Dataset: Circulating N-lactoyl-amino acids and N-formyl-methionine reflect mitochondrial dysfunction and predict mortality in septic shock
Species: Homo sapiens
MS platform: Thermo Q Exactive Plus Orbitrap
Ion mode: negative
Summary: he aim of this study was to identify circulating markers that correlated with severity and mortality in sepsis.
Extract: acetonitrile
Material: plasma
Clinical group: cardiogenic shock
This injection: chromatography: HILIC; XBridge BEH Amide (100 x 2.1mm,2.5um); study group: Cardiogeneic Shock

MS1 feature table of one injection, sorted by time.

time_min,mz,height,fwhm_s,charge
1.46,297.244,8.5e5,5,1
1.46,295.228,7.5e5,5,1
1.46,242.013,7.1e5,6,1
1.46,112.990,6.4e5,4,-
1.46,156.067,5.0e5,5,-
1.46,146.061,4.8e5,5,-
1.46,112.982,4.5e5,5,-
1.46,299.259,4.3e5,5,-
1.46,555.442,3.9e5,7,1
1.46,251.202,3.4e5,4,-
1.46,114.990,3.3e5,5,-
1.46,173.987,2.9e5,4,-
1.46,190.051,2.9e5,5,-
1.46,155.062,2.4e5,5,-
1.46,112.947,1.7e5,6,-
1.46,161.097,1.6e5,11,-
1.46,343.995,1.5e5,4,-
1.46,145.049,1.5e5,6,-
1.46,130.066,1.5e5,6,-
1.46,553.427,1.3e5,7,-
1.46,391.022,9.7e4,62,-
1.46,193.087,7.5e4,5,-
1.46,529.426,6.0e4,7,-
1.46,112.040,5.5e4,52,-
1.47,221.155,6.2e5,8,1
1.47,312.823,4.1e5,11,-
1.47,185.155,4.0e5,5,-
1.47,212.075,3.6e5,114,-
1.47,225.070,3.6e5,8,-
1.47,431.317,3.5e5,12,1
1.47,267.197,2.7e5,7,-
1.47,419.208,2.4e5,5,-
1.47,470.258,1.8e5,5,-
1.47,233.057,1.5e5,8,-
1.47,99.045,1.3e5,6,-
1.47,223.134,1.0e5,6,-
1.47,163.113,8.8e4,8,-
1.47,321.243,8.6e4,5,-
1.47,313.079,7.7e4,14,-
1.47,359.187,7.3e4,6,-
1.47,106.041,5.4e4,6,-
1.49,142.051,7.0e5,7,-
1.49,892.607,5.6e5,6,1
1.49,271.228,3.4e5,8,-
1.49,291.197,2.8e5,6,-
1.49,473.179,2.3e5,6,-
1.49,149.134,2.3e5,7,-
1.49,219.139,2.2e5,6,-
1.49,329.176,2.2e5,6,-
1.49,239.093,2.2e5,8,-
1.49,852.612,1.8e5,6,1
1.49,890.592,1.8e5,5,-
1.49,850.598,8.8e4,5,-
1.49,127.051,7.7e4,13,-
1.49,96.515,6.9e4,6,-
1.49,257.176,5.5e4,6,-
1.49,291.027,5.5e4,62,-
1.51,241.181,7.8e5,7,1
1.51,573.453,4.5e5,8,1
1.51,838.560,3.6e5,6,1
1.51,331.192,3.6e5,7,-
1.51,245.093,3.2e5,6,-
1.51,575.469,2.9e5,8,1
1.51,93.401,2.8e5,5,-
1.51,119.035,2.2e5,21,-
1.51,309.171,2.2e5,8,-
1.51,260.023,2.1e5,8,-
1.51,851.594,2.0e5,9,-
1.51,404.208,1.8e5,7,-
1.51,847.560,1.7e5,7,1
1.51,577.484,1.7e5,9,-
1.51,826.598,1.3e5,6,1
1.51,93.512,1.3e5,6,-
1.51,450.323,1.2e5,6,-
1.51,826.560,1.2e5,7,-
1.51,571.437,1.2e5,7,-
1.51,200.039,1.1e5,7,-
1.51,849.576,1.1e5,6,-
1.51,854.590,1.0e5,6,1
1.51,375.203,9.8e4,5,-
1.51,319.228,9.3e4,9,-
1.51,181.992,8.1e4,5,-
1.51,446.219,8.0e4,5,-
1.51,225.113,7.5e4,8,-
1.51,287.223,6.9e4,11,-
1.51,549.453,6.3e4,5,-
1.51,482.294,5.9e4,6,-
1.53,746.513,8.5e5,6,1
1.53,593.479,8.4e5,7,1
1.53,157.087,7.2e5,7,-
1.53,823.561,6.2e5,8,1
1.53,179.108,5.9e5,8,1
1.53,445.333,5.7e5,7,1
1.53,236.106,5.4e5,7,1
1.53,595.495,4.8e5,7,1
1.53,774.544,4.4e5,6,1
1.53,591.463,4.3e5,9,1
1.53,788.523,4.0e5,6,1
1.53,772.529,3.1e5,6,1
1.53,181.124,2.8e5,8,-
1.53,473.364,2.1e5,9,-
1.53,243.197,2.1e5,11,-
1.53,219.114,1.9e5,7,-
1.53,589.448,1.6e5,9,-
1.53,220.147,1.6e5,6,-
1.53,211.046,1.5e5,7,-
1.53,517.390,1.4e5,7,-
1.53,265.181,1.3e5,7,-
1.53,519.406,1.3e5,11,-
1.53,121.066,1.1e5,6,-
1.53,447.349,1.1e5,7,-
1.53,521.421,1.0e5,8,-
1.53,493.390,6.5e4,8,-
1.55,844.607,8.2e5,8,1
1.55,722.513,7.9e5,6,1
1.55,750.544,7.0e5,6,1
1.55,191.108,5.2e5,9,1
1.55,147.118,4.3e5,7,-
1.55,155.071,4.2e5,8,-
1.55,269.086,3.6e5,7,-
1.55,292.102,2.9e5,6,-
1.55,173.072,2.7e5,12,-
1.55,814.561,2.4e5,7,1
1.55,135.056,2.1e5,9,-
1.55,255.088,1.3e5,12,-
1.55,609.474,1.1e5,8,-
1.55,443.317,8.8e4,7,-
1.55,433.333,8.7e4,7,-
1.55,223.086,8.0e4,6,-
1.55,611.489,6.6e4,6,-
1.55,285.125,6.5e4,11,-
1.55,282.208,5.5e4,6,-
1.55,471.348,5.1e4,6,-
1.55,229.181,4.8e4,5,-
1.57,480.161,8.3e5,6,1
1.57,714.508,6.4e5,5,1
1.57,799.561,5.4e5,8,1
1.57,225.008,4.6e5,6,-
1.57,310.089,4.5e5,5,-
1.57,742.540,4.5e5,6,1
1.57,425.255,4.0e5,6,-
1.57,216.034,3.9e5,6,-
1.57,180.103,3.9e5,6,-
1.57,716.524,2.7e5,5,-
1.57,284.223,2.7e5,6,-
1.57,429.301,2.6e5,7,-
1.57,245.082,2.2e5,6,-
1.57,195.033,1.6e5,7,-
1.57,342.265,1.6e5,5,-
1.57,219.066,1.2e5,5,-
1.57,171.012,1.0e5,7,-
1.57,507.369,1.0e5,6,-
1.57,177.129,9.8e4,8,-
1.57,90.958,8.9e4,8,-
1.57,280.612,8.5e4,7,-
1.57,509.385,8.4e4,7,-
1.57,90.845,7.8e4,5,-
1.57,152.986,7.1e4,6,-
1.59,194.046,8.6e5,6,-
1.59,215.165,7.8e5,5,-
1.59,167.020,7.3e5,6,-
1.59,227.997,4.8e5,7,-
1.59,168.038,3.2e5,4,-
1.59,801.576,3.2e5,9,1
1.59,387.185,3.0e5,6,-
1.59,455.248,2.8e5,6,-
1.59,199.098,2.6e5,6,-
1.59,315.254,1.9e5,6,-
1.59,223.061,1.9e5,5,-
1.59,247.073,1.4e5,5,-
1.59,227.041,1.4e5,5,-
1.59,489.359,8.9e4,11,-
1.59,539.433,8.3e4,7,-
1.59,195.103,7.1e4,9,-
1.59,335.223,6.5e4,26,-
1.59,463.343,6.5e4,7,-
1.59,217.062,6.1e4,8,-
1.59,96.960,4.5e4,14,-
1.61,183.103,8.1e5,6,-
1.61,163.040,8.1e5,5,-
1.61,885.550,7.5e5,5,1
1.61,253.145,7.2e5,6,-
1.61,311.223,6.4e5,6,1
1.61,121.102,6.3e5,5,-
1.61,163.076,5.8e5,11,1
1.61,128.035,5.6e5,6,-
1.61,221.082,4.5e5,7,-
1.61,189.096,4.1e5,4,-
1.61,509.289,3.9e5,4,-
1.61,84.951,3.7e5,7,-
1.61,313.239,3.7e5,6,-
1.61,201.150,3.4e5,5,-
1.61,281.620,3.4e5,5,2
1.61,537.416,3.2e5,6,1
1.61,293.140,3.1e5,5,-
1.61,631.980,3.0e5,5,-
1.61,431.211,2.9e5,6,-
1.61,562.252,2.3e5,6,-
1.61,229.087,2.3e5,5,-
1.61,496.274,2.0e5,5,-
1.61,233.067,1.9e5,6,-
1.61,857.518,1.7e5,5,-
1.61,199.134,1.7e5,5,-
1.61,175.076,1.5e5,5,-
1.61,109.041,1.3e5,37,-
1.61,790.562,1.2e5,5,-
1.61,457.154,1.1e5,5,-
1.61,535.400,1.1e5,9,-
1.61,91.056,8.2e4,6,-
1.61,179.071,7.6e4,6,-
1.61,461.328,7.3e4,8,-
1.61,265.075,6.8e4,15,-
1.61,305.151,6.1e4,11,-
1.61,134.061,5.9e4,11,-
1.61,479.338,5.6e4,5,-
1.61,134.865,5.0e4,30,-
1.63,169.066,8.6e5,5,-
1.63,202.051,6.0e5,6,-
1.63,761.581,5.6e5,7,1
1.63,759.566,5.0e5,6,1
1.63,209.118,4.3e5,6,-
1.63,173.118,3.3e5,8,-
1.63,134.895,3.3e5,12,-
1.63,173.061,3.3e5,5,-
1.63,596.172,3.0e5,5,-
1.63,787.597,2.0e5,7,1
1.63,326.084,1.7e5,5,-
1.63,733.551,1.4e5,6,-
1.63,181.087,1.4e5,8,-
1.63,136.891,1.1e5,8,-
1.63,249.008,1.1e5,9,-
1.63,149.024,1.1e5,5,-
1.63,247.083,9.9e4,6,-
1.63,744.565,8.5e4,5,-
1.63,325.202,6.1e4,6,-
1.63,224.971,5.9e4,5,-
1.63,94.030,5.6e4,32,-
1.63,108.046,5.0e4,11,-
1.65,423.239,3.3e5,6,1
1.65,222.114,2.3e5,5,-
1.65,138.056,1.9e5,12,-
1.65,225.186,1.8e5,7,-
1.65,258.008,1.1e5,11,-
1.65,189.056,7.5e4,5,-
1.65,267.091,6.9e4,28,-
1.65,424.198,6.3e4,9,-
1.65,886.617,6.2e4,11,-
1.65,815.628,3.9e4,9,-
1.67,83.025,5.4e5,18,-
1.67,211.059,4.6e5,15,-
1.67,85.030,3.4e5,20,-
1.67,263.129,3.1e5,6,1
1.67,626.346,2.4e5,6,-
1.67,281.101,2.2e5,6,-
1.67,266.086,2.0e5,6,-
1.67,75.009,1.7e5,31,-
1.67,156.013,1.5e5,44,-
1.67,493.281,1.4e5,5,-
1.67,178.051,8.6e4,14,-
1.67,139.076,8.1e4,19,-
1.67,869.674,6.4e4,5,-
1.67,888.632,5.7e4,13,-
1.67,481.281,5.2e4,5,-
1.67,390.274,4.7e4,27,-
1.67,297.125,4.6e4,5,-
1.69,585.331,2.2e5,6,-
1.69,565.362,2.0e5,7,-
1.69,223.170,1.8e5,6,-
1.69,426.214,1.3e5,8,1
1.69,416.063,1.1e5,6,-
1.69,460.000,1.1e5,6,-
1.69,650.404,9.9e4,5,-
1.69,200.093,8.3e4,7,-
1.69,672.389,7.8e4,6,-
1.69,253.135,5.4e4,6,-
1.69,74.033,3.8e4,9,-
1.71,524.278,4.6e5,6,1
1.71,449.255,3.6e5,5,1
1.71,563.347,2.9e5,6,1
1.71,624.388,2.9e5,7,1
1.71,561.331,2.8e5,6,-
1.71,458.003,1.1e5,7,-
1.71,583.337,8.9e4,5,-
1.71,510.253,8.0e4,6,-
1.71,568.362,7.9e4,6,-
1.71,129.045,6.8e4,14,-
1.71,370.135,6.6e4,5,-
1.71,648.389,6.2e4,5,-
1.71,576.331,6.1e4,5,-
1.71,529.141,5.4e4,5,-
1.73,500.278,7.0e5,6,1
1.73,480.310,4.1e5,6,1
1.73,557.320,3.5e5,6,1
1.73,584.174,3.2e5,5,1
1.73,328.162,2.3e5,6,2
1.73,556.326,2.0e5,7,-
1.73,540.331,1.6e5,6,-
1.73,581.320,9.0e4,5,-
1.73,129.041,8.1e4,14,-
1.73,161.914,6.0e4,8,-
1.73,300.200,5.3e4,5,-
1.75,478.294,3.7e5,6,1
1.75,512.269,3.4e5,7,1
1.75,552.331,1.7e5,7,-
1.75,256.628,1.2e5,7,-
1.75,257.130,6.9e4,5,-
1.75,486.121,6.1e4,5,-
1.75,415.143,4.8e4,6,-
1.75,110.976,4.7e4,11,-
1.77,83.025,7.5e5,10,-
1.77,476.278,3.8e5,6,1
1.77,394.056,3.0e5,8,-
1.77,71.014,1.2e5,22,-
1.77,262.070,8.9e4,25,-
1.77,821.567,6.5e4,9,-
1.77,85.066,6.4e4,22,-
1.77,819.552,6.0e4,7,-
1.77,207.124,4.0e4,10,-
1.79,452.278,2.3e5,7,1
1.79,214.033,1.3e5,11,-
1.79,180.055,4.8e4,10,-
1.79,843.659,3.9e4,14,-
1.81,85.005,6.0e5,22,-
1.81,142.095,1.2e5,17,-
1.81,153.019,1.2e5,18,-
1.81,122.025,9.1e4,25,-
1.81,128.072,7.4e4,18,-
1.81,169.018,5.4e4,14,-
1.83,263.023,3.6e5,14,1
1.83,233.064,2.0e5,8,-
1.83,129.031,1.9e5,11,-
1.83,438.137,1.7e5,11,1
1.83,210.085,1.2e5,17,-
1.83,117.019,1.0e5,10,-
1.83,207.066,8.8e4,19,-
1.83,461.124,8.1e4,8,-
1.83,483.223,7.5e4,10,-
1.83,169.048,7.0e4,11,-
1.83,733.550,5.3e4,7,-
1.83,825.063,4.8e4,7,-
1.83,172.088,4.8e4,13,-
1.83,125.900,4.4e4,13,-
1.83,223.065,4.3e4,7,-
1.83,147.103,4.1e4,11,-
1.85,114.020,8.1e5,11,1
1.85,300.131,7.3e5,8,1
1.85,124.052,3.4e5,6,-
1.85,164.035,1.6e5,14,-
1.85,133.992,1.5e5,12,-
1.85,134.007,1.1e5,21,-
1.85,268.998,6.8e4,11,-
1.85,505.205,6.6e4,8,-
1.85,216.078,6.6e4,13,-
1.85,177.040,6.0e4,15,-
1.85,427.270,5.0e4,19,-
1.85,95.014,3.9e4,43,-
1.85,297.125,3.8e4,9,-
1.87,117.030,5.3e5,11,-
1.87,112.052,1.6e5,12,-
1.87,239.093,1.2e5,21,-
1.87,389.270,1.2e5,37,-
1.87,149.061,1.1e5,20,-
1.87,78.706,8.6e4,6,-
1.87,133.051,8.2e4,9,-
1.87,166.015,7.9e4,19,-
1.87,482.204,4.6e4,7,-
1.87,307.104,4.1e4,6,-
1.89,157.087,6.6e5,39,1
1.89,87.045,6.1e5,29,-
1.89,130.066,3.9e5,15,1
1.89,331.061,2.3e5,14,1
1.89,211.084,1.5e5,12,-
1.89,685.229,1.2e5,9,1
1.89,197.118,1.0e5,17,-
1.89,249.113,8.8e4,12,-
1.89,102.038,8.7e4,118,-
1.89,199.018,8.6e4,7,-
1.89,115.051,4.4e4,18,-
1.89,111.082,4.1e4,14,-
1.89,367.037,3.8e4,6,-
1.89,98.036,3.8e4,8,-
1.91,524.236,3.9e5,9,1
1.91,286.116,3.6e5,9,1
1.91,188.072,3.2e5,19,1
1.91,156.991,3.0e5,106,-
1.91,206.045,1.3e5,9,-
1.91,197.043,1.2e5,18,-
1.91,353.203,7.6e4,12,-
1.91,171.056,5.9e4,41,-
1.91,111.009,5.4e4,56,-
1.93,97.041,3.3e5,29,-
1.93,114.999,8.9e4,15,-
1.93,205.044,7.8e4,17,-
1.93,115.080,7.6e4,4,-
1.93,222.992,5.0e4,11,-
1.93,233.155,4.7e4,33,-
1.93,146.082,4.5e4,8,-
1.93,83.036,4.1e4,6,-
1.93,183.066,3.8e4,12,-
1.95,171.103,1.6e5,45,-
